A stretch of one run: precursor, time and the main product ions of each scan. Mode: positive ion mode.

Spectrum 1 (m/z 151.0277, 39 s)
ProductMz	Rel. Int.
66.0189	37
68.9816	100
69.9835	17
70.9777	16
82.0128	34
84.0106	5
86.9920	33
87.9939	7
88.9905	6
96.9876	11
100.0241	5
110.0074	56
111.0098	10
128.0187	33
130.0175	6

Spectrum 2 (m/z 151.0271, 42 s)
ProductMz	Rel. Int.
66.0182	36
67.0221	6
68.9818	100
69.9824	15
70.9788	16
82.0130	20
86.9923	29
96.9886	12
100.0241	6
110.0085	54
111.0107	8
112.0053	6
128.0200	26
129.0191	7

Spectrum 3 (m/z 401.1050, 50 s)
ProductMz	Rel. Int.
203.0551	6
205.0688	33
206.0702	6
219.0488	7
219.0855	19
239.0481	8
401.1046	100

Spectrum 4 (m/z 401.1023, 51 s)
ProductMz	Rel. Int.
203.0535	18
205.0666	47
217.0622	7
219.0836	14
221.0401	8
221.0647	9
239.0566	8
265.1199	6
401.1049	100

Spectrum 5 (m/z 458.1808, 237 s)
ProductMz	Rel. Int.
69.0321	10
85.0283	89
86.0319	12
91.0394	20
97.0285	18
99.0431	11
109.0266	8
127.0368	38
134.0599	8
145.0484	100
146.0589	7
158.0631	14
163.0597	58
176.0633	7
279.0981	7
296.1146	87
297.1192	9
325.1137	7

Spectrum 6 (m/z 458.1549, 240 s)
ProductMz	Rel. Int.
81.0322	7
85.0282	73
86.0365	7
91.0397	16
97.0280	13
109.0262	8
127.0391	23
145.0498	100
146.0558	7
158.0611	17
162.0732	6
163.0594	58
164.0608	5
176.0640	7
181.1194	5
296.1113	67
297.1129	11
325.1180	7

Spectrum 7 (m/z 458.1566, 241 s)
ProductMz	Rel. Int.
69.0321	8
81.0341	8
85.0275	100
87.0467	6
91.0389	10
97.0294	14
99.0429	11
109.0308	6
127.0391	31
134.0605	10
145.0495	94
145.1469	5
146.0493	7
158.0595	16
163.0583	50
164.0618	7
296.1134	65
297.1167	14

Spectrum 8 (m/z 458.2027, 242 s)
ProductMz	Rel. Int.
73.0278	4
85.0281	87
91.0386	10
97.0262	7
99.0439	10
109.0285	7
127.0390	21
134.0576	6
145.0496	100
158.0649	5
163.0609	50
176.0745	5
296.1115	62
297.1288	8
325.1141	8

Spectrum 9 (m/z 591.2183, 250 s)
ProductMz	Rel. Int.
85.0281	35
91.0381	7
97.0298	6
127.0385	15
145.0495	92
146.0526	6
163.0603	100
164.0671	5
296.1099	7
325.1118	18

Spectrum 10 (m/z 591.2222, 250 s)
ProductMz	Rel. Int.
85.0278	37
91.0386	5
127.0386	15
145.0493	100
146.0540	6
163.0595	94
296.1143	6
325.1122	15

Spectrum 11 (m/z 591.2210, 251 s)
ProductMz	Rel. Int.
85.0280	42
91.0383	5
97.0287	5
127.0394	18
145.0491	98
146.0529	7
163.0599	100
164.0639	6
296.1142	7
325.1096	16

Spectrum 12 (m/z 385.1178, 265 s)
ProductMz	Rel. Int.
81.0279	8
85.0270	18
86.0326	4
87.0055	6
97.0301	6
99.0471	5
105.0164	6
109.0290	6
127.0409	13
137.0598	100
145.0580	9
159.0246	9
163.0383	6
189.1267	5
207.0580	7

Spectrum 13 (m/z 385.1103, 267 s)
ProductMz	Rel. Int.
73.0292	4
85.0271	17
109.0257	13
127.0394	17
137.0602	100
138.0619	18
145.0455	7
145.0824	5
159.0323	6

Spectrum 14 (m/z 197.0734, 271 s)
ProductMz	Rel. Int.
77.0363	7
79.0533	15
81.0695	100
82.0743	8
91.0545	5
103.0540	8
105.0676	29
106.0734	12
109.0653	6
133.0634	34
134.0681	5

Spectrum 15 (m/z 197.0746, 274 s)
ProductMz	Rel. Int.
77.0381	11
79.0516	18
81.0685	100
91.0543	12
93.0691	10
95.0881	4
103.0588	9
105.0711	24
109.0633	7
133.0652	22
143.0691	5
151.0788	7
161.0571	6

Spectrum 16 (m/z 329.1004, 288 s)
ProductMz	Rel. Int.
69.0314	4
77.0411	4
79.0498	7
103.0566	14
107.0480	17
131.0489	100
132.0532	9
135.0424	36
136.0418	5
153.0535	4
163.0386	23
164.0405	6
165.0465	4
181.0479	4
201.0854	4

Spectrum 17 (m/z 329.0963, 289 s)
ProductMz	Rel. Int.
77.0415	4
103.0553	8
107.0491	12
131.0483	100
132.0524	10
135.0437	38
163.0381	16

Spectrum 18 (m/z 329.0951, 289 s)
ProductMz	Rel. Int.
103.0541	19
107.0491	16
131.0487	100
132.0571	8
135.0429	28
163.0393	18
329.1000	7

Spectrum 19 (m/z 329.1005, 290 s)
ProductMz	Rel. Int.
103.0555	11
104.0562	4
107.0475	16
131.0483	100
132.0497	8
135.0435	40
136.0489	5
163.0372	26

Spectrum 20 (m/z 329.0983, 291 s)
ProductMz	Rel. Int.
103.0540	13
107.0488	16
131.0486	100
132.0507	10
135.0448	23
163.0457	9
181.0483	5

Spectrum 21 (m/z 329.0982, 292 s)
ProductMz	Rel. Int.
103.0541	13
107.0488	13
131.0478	100
132.0529	11
135.0434	34
163.0372	20
165.0446	4
181.0465	7

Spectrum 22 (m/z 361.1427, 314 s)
ProductMz	Rel. Int.
71.0114	6
81.0681	5
93.0689	9
111.0836	7
119.0856	5
135.0803	14
153.0975	5
163.0760	47
164.0753	8
181.0858	100
182.0925	7
183.1039	5
199.0934	38

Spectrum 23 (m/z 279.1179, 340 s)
ProductMz	Rel. Int.
97.0285	100
105.0719	30
117.0689	22
118.0795	22
119.0849	31
121.0640	18
131.0857	25
133.0658	19
145.0638	30
146.0725	83
147.0800	22
149.0588	20
163.0773	27
165.0896	17
169.1025	39
171.1199	18
187.1146	20
197.0981	49

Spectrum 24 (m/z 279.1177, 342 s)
ProductMz	Rel. Int.
97.0282	89
105.0707	46
117.0701	23
118.0774	39
119.0851	49
121.0641	30
131.0840	25
135.0797	29
145.0639	38
146.0718	100
147.0799	29
149.0593	27
156.0916	27
163.0766	25
164.0811	47
169.1018	83
197.0969	55
215.1033	22

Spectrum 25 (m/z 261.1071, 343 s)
ProductMz	Rel. Int.
79.0527	25
91.0535	35
93.0705	15
97.0275	54
105.0695	34
117.0687	41
118.0773	36
119.0861	68
131.0840	19
141.0703	28
143.0850	17
145.0668	24
146.0712	100
149.0607	20
154.0740	19
164.0845	17
169.1014	38
197.0964	21

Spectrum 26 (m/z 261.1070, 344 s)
ProductMz	Rel. Int.
91.0538	34
93.0684	21
97.0304	32
105.0706	34
107.0858	24
117.0695	48
118.0794	41
119.0848	59
121.0624	25
131.0478	22
131.0845	24
143.0848	25
145.0652	34
146.0730	100
154.0765	29
155.0850	23
169.0989	58
197.0945	31

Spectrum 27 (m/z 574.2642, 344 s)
ProductMz	Rel. Int.
261.1114	37
279.1212	100
280.1257	18
296.1488	5

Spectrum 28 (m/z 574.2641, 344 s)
ProductMz	Rel. Int.
261.1102	41
262.1130	9
279.1229	100
280.1263	22
296.1517	5

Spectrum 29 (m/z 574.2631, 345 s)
ProductMz	Rel. Int.
261.1117	40
262.1153	6
279.1228	100
280.1251	16
296.1498	6

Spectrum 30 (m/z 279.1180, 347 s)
ProductMz	Rel. Int.
97.0283	99
105.0702	47
107.0842	27
117.0690	40
118.0766	40
119.0857	58
121.0639	29
135.0801	33
145.0646	46
146.0720	100
147.0794	26
149.0596	24
163.0756	44
164.0821	35
169.1008	77
197.0958	56
215.1060	29
225.0904	25

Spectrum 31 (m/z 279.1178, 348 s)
ProductMz	Rel. Int.
97.0286	95
105.0691	37
117.0693	36
118.0768	36
119.0845	51
121.0646	23
135.0796	25
145.0652	42
146.0721	100
147.0788	22
159.1141	25
163.0761	33
164.0830	35
169.1006	68
187.1115	21
197.0958	50
215.1054	24
225.0902	24

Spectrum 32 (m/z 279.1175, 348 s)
ProductMz	Rel. Int.
91.0539	22
97.0284	100
105.0698	42
117.0692	34
118.0780	32
119.0849	54
121.0644	21
135.0812	29
145.0647	42
146.0718	92
149.0591	21
159.1146	24
163.0753	36
164.0825	29
169.1009	67
197.0952	56
215.1069	24
225.0908	22

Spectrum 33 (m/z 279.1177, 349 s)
ProductMz	Rel. Int.
91.0541	26
97.0284	100
105.0696	40
107.0844	22
117.0697	32
118.0771	30
119.0853	48
121.0646	21
135.0795	30
145.0641	43
146.0724	94
147.0777	21
159.1160	22
163.0748	37
164.0822	33
169.1015	73
197.0960	51
215.1070	23

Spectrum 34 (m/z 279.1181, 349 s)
ProductMz	Rel. Int.
91.0545	25
97.0283	96
105.0696	34
117.0700	24
118.0771	33
119.0851	50
121.0651	24
135.0799	28
145.0645	35
146.0723	100
159.1158	24
163.0765	28
164.0825	27
169.1010	66
187.1115	23
197.0959	54
215.1054	24
225.0910	21

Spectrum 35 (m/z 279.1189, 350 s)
ProductMz	Rel. Int.
91.0540	23
97.0282	97
105.0704	38
117.0699	28
118.0780	34
119.0854	51
121.0641	20
135.0801	30
145.0645	36
146.0727	100
147.0789	23
159.1171	20
163.0750	34
164.0817	34
169.1014	61
197.0955	53
215.1079	26
225.0902	20

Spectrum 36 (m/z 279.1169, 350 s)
ProductMz	Rel. Int.
91.0541	21
97.0284	100
105.0701	38
107.0854	22
117.0695	32
118.0777	34
119.0852	51
121.0657	22
135.0803	30
145.0645	43
146.0716	97
163.0757	33
164.0829	32
169.1009	65
187.1105	22
197.0950	58
215.1051	26
225.0914	22

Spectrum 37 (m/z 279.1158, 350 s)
ProductMz	Rel. Int.
97.0280	100
105.0700	40
107.0862	22
117.0695	31
118.0770	33
119.0860	48
121.0644	25
135.0805	30
145.0647	30
146.0720	97
147.0795	22
159.1160	21
163.0751	35
164.0829	32
169.1007	67
187.1116	20
197.0961	49
215.1069	25

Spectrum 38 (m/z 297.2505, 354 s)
ProductMz	Rel. Int.
97.0256	38
105.0698	13
119.0874	18
135.0811	11
145.0617	11
146.0727	34
163.0724	20
164.0843	25
169.0988	19
180.1749	100
187.1085	14
197.0942	27
198.1015	12
199.1100	16
215.1055	23
225.0914	11
243.1030	15
261.1104	25

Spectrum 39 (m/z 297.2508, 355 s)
ProductMz	Rel. Int.
97.0283	22
105.0678	12
107.0846	10
135.0784	12
145.0648	9
146.0728	29
159.0746	9
163.0756	16
164.0800	21
165.0872	16
169.1017	21
180.1752	100
181.1772	15
187.1112	18
197.0931	22
215.1056	14
243.1017	23
261.1121	19

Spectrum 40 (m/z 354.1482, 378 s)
ProductMz	Rel. Int.
93.0679	9
105.0688	12
119.0840	23
129.0700	10
143.0920	9
146.0722	20
163.0729	26
164.0836	53
165.0889	11
167.0824	11
169.1047	11
179.0667	9
185.0999	12
195.0863	13
213.0892	28
231.1072	15
241.0890	12
277.1070	100

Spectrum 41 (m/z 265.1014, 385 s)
ProductMz	Rel. Int.
115.0563	11
117.0702	34
145.0645	94
146.0648	12
147.0787	9
155.0587	5
156.0571	9
173.0600	100
174.0624	9
175.0716	5
187.0734	6
190.0625	80
191.0671	12
202.0586	6
203.0676	6
205.0845	15
217.0877	36
218.0888	14

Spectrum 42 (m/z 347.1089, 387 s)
ProductMz	Rel. Int.
79.0561	5
103.0531	12
107.0482	8
131.0489	100
132.0516	14
135.0436	10
163.0393	16
181.0491	5

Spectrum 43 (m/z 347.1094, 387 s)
ProductMz	Rel. Int.
79.0537	6
103.0523	14
107.0496	13
131.0486	100
132.0507	10
135.0451	10
163.0381	18

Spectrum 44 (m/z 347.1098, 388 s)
ProductMz	Rel. Int.
79.0540	7
103.0542	8
107.0467	13
131.0486	100
132.0530	8
135.0462	7
163.0389	11

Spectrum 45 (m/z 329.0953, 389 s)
ProductMz	Rel. Int.
103.0541	17
107.0472	5
131.0481	100
132.0528	6
135.0442	15
163.0377	13
315.0820	9
315.1529	4

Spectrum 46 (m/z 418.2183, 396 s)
ProductMz	Rel. Int.
118.0656	17
167.0703	64
173.0594	50
187.0751	11
190.0618	13
203.0686	12
205.0862	100
206.0908	12
217.0869	72
235.0995	20
247.0926	18
265.1064	13
296.2028	17
314.2147	19
330.1135	25
374.2319	17
383.1465	13
418.2222	19

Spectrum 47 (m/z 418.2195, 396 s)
ProductMz	Rel. Int.
118.0648	40
119.0699	14
167.0692	69
173.0607	37
174.0924	21
205.0852	100
217.0859	34
234.1119	16
235.0932	16
247.0918	15
296.1958	39
314.2070	25
330.1100	25
331.1128	15
356.2182	43
374.2332	33
400.2059	18
418.2237	36

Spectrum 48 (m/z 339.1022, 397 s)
ProductMz	Rel. Int.
69.0336	4
85.0259	5
97.0282	9
99.0508	5
102.0207	4
145.0282	29
146.0406	6
177.0534	100
178.0564	18
195.0613	7
321.0735	4

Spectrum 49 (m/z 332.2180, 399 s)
ProductMz	Rel. Int.
106.0683	5
107.0881	4
118.0648	4
132.0644	4
150.0604	4
164.1197	4
169.1232	3
192.0997	5
284.2067	4
314.2109	10
332.2219	100

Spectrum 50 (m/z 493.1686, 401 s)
ProductMz	Rel. Int.
177.0542	100
178.0594	12
339.1060	19
340.1064	7

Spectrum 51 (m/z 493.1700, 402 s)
ProductMz	Rel. Int.
177.0542	100
178.0581	15
339.1053	23
340.1098	6

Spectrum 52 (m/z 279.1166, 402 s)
ProductMz	Rel. Int.
91.0525	26
93.0701	18
97.0275	100
105.0694	29
119.0857	42
121.0648	31
133.0639	22
135.0779	20
137.0593	19
145.0652	32
146.0710	39
147.0824	21
159.1173	21
163.0730	27
169.0999	53
197.0949	28
215.1073	24
225.0930	19

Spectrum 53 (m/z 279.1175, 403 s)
ProductMz	Rel. Int.
91.0546	19
97.0286	100
105.0698	32
117.0706	20
119.0851	36
131.0841	28
133.0639	19
135.0789	20
143.0842	24
145.0635	21
146.0714	54
147.0793	42
156.0914	19
169.1000	47
171.1117	18
187.1104	22
197.0956	50
215.1050	21

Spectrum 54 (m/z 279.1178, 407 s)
ProductMz	Rel. Int.
69.0339	17
91.0549	33
93.0709	17
97.0282	100
105.0691	40
119.0858	27
121.0656	25
133.0653	25
145.0609	23
146.0720	30
147.0795	39
159.0798	19
159.1144	28
163.0754	18
169.1011	61
187.1082	19
197.0976	47
215.1061	20

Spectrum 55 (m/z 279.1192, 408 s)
ProductMz	Rel. Int.
79.0546	16
91.0545	28
97.0277	100
105.0692	21
117.0689	19
118.0768	21
119.0869	36
121.0649	17
135.0806	16
145.0658	16
146.0713	33
147.0795	35
154.0731	19
163.0739	15
169.1004	54
187.1104	14
197.0951	36
215.1042	17

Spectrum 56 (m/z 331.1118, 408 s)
ProductMz	Rel. Int.
69.0333	7
79.0559	8
81.0683	13
82.0904	6
103.0546	14
105.0665	5
107.0876	8
109.0656	5
119.0472	7
123.1271	5
131.0488	100
132.0500	14
161.1258	5
165.0442	6

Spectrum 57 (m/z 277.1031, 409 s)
ProductMz	Rel. Int.
91.0556	26
93.0689	19
97.0283	100
105.0682	36
117.0693	22
119.0845	29
121.0657	21
131.0834	23
133.0643	23
143.0847	23
145.0642	21
146.0718	29
147.0785	35
159.1162	20
169.0994	59
197.0942	43
213.0917	17
215.1037	19

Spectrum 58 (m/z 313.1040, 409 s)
ProductMz	Rel. Int.
91.0521	9
103.0535	27
119.0503	5
131.0493	100
132.0536	12
161.0880	5
165.0514	8
168.1447	5

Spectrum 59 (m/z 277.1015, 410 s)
ProductMz	Rel. Int.
69.0310	19
91.0534	59
93.0703	23
97.0283	100
105.0703	31
106.0650	21
117.0705	19
119.0834	34
135.0819	18
146.0721	25
147.0818	24
159.1160	20
163.0749	20
169.0996	31
173.0976	17
185.0994	20
197.0979	19
215.1076	18

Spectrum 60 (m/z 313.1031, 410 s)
ProductMz	Rel. Int.
103.0540	15
119.0471	4
131.0489	100
132.0531	12
165.0554	6

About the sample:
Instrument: micrOTOF-Q II
Run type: pooled QC
Study: Plant tribe Myoporeae: 291 species and subspecies
